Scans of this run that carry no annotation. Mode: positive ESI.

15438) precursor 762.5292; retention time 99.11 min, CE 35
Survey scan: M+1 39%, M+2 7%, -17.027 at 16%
M/Z|int
281.223|0.48
313.128|0.47
421.247|0.48
569.670|0.56
589.608|0.60
686.660|0.67
709.266|0.61
727.238|0.52
743.795|0.92
744.954|1.00

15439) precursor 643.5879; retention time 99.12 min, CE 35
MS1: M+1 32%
M/Z|int
267.176|0.07
335.336|0.07
503.094|0.09
545.054|0.10
549.063|0.08
584.399|0.08
591.172|0.11
609.206|0.34
626.500|0.50
627.281|1.00

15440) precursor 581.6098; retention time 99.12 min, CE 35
M/Z|int
307.217|0.17
435.310|0.22
449.445|0.17
451.437|0.18
467.455|0.17
507.497|0.32
521.390|0.60
523.494|0.26
563.305|1.00
564.438|0.24

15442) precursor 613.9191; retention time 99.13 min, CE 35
M/Z|int
307.339|0.37
325.243|0.33
381.041|0.28
423.236|0.31
465.019|0.27
483.319|0.54
553.484|0.48
578.259|0.42
595.281|1.00
596.300|0.75

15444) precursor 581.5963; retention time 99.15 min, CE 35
M/Z|int
393.172|0.23
407.309|0.17
435.278|0.24
453.419|0.20
493.234|0.32
521.417|0.56
535.150|0.18
545.377|0.31
563.464|1.00
564.532|0.18

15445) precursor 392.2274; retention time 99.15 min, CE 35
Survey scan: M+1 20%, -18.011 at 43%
M/Z|int
148.996|0.17
155.177|0.14
156.868|0.19
198.994|0.13
224.052|0.13
334.239|0.38
346.234|0.20
364.347|0.13
374.398|1.00
377.421|0.20

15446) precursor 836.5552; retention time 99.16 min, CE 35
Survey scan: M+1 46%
M/Z|int
313.308|0.83
337.277|0.31
465.413|0.07
539.334|1.00
563.224|0.30
575.436|0.61
593.640|0.08
800.611|0.08
801.302|0.36
818.448|0.26

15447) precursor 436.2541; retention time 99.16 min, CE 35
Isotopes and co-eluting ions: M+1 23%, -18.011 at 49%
M/Z|int
170.972|0.46
360.246|0.28
373.229|0.28
375.268|0.26
376.398|0.66
377.396|0.50
378.249|0.27
386.672|0.31
418.439|1.00
419.147|0.65

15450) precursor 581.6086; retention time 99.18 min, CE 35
M/Z|int
334.929|0.29
409.468|0.35
435.263|0.39
493.571|0.30
521.497|0.59
523.367|0.37
545.531|0.28
562.877|0.37
563.534|1.00
564.343|0.40

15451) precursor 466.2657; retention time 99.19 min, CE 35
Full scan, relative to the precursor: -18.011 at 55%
M/Z|int
242.167|0.09
350.092|0.06
406.283|0.06
422.405|0.06
430.405|0.22
431.359|0.20
438.370|0.05
447.414|0.46
448.371|1.00
449.532|0.19

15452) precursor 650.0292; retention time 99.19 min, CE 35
M/Z|int
387.233|0.21
491.355|0.29
533.621|0.25
587.279|0.27
589.377|0.55
591.571|0.33
593.406|0.23
613.376|0.24
631.430|1.00
632.477|0.26

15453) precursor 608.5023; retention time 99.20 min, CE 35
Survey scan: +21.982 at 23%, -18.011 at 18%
M/Z|int
309.803|0.51
327.284|0.59
421.391|0.62
435.334|0.84
520.405|0.26
546.666|0.33
548.455|0.37
550.444|0.52
590.468|1.00
591.384|0.93

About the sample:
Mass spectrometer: LTQ-FT (Thermo Fisher Scientific)
Run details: a blank or control run
Study: LC-MS analysis of parsley
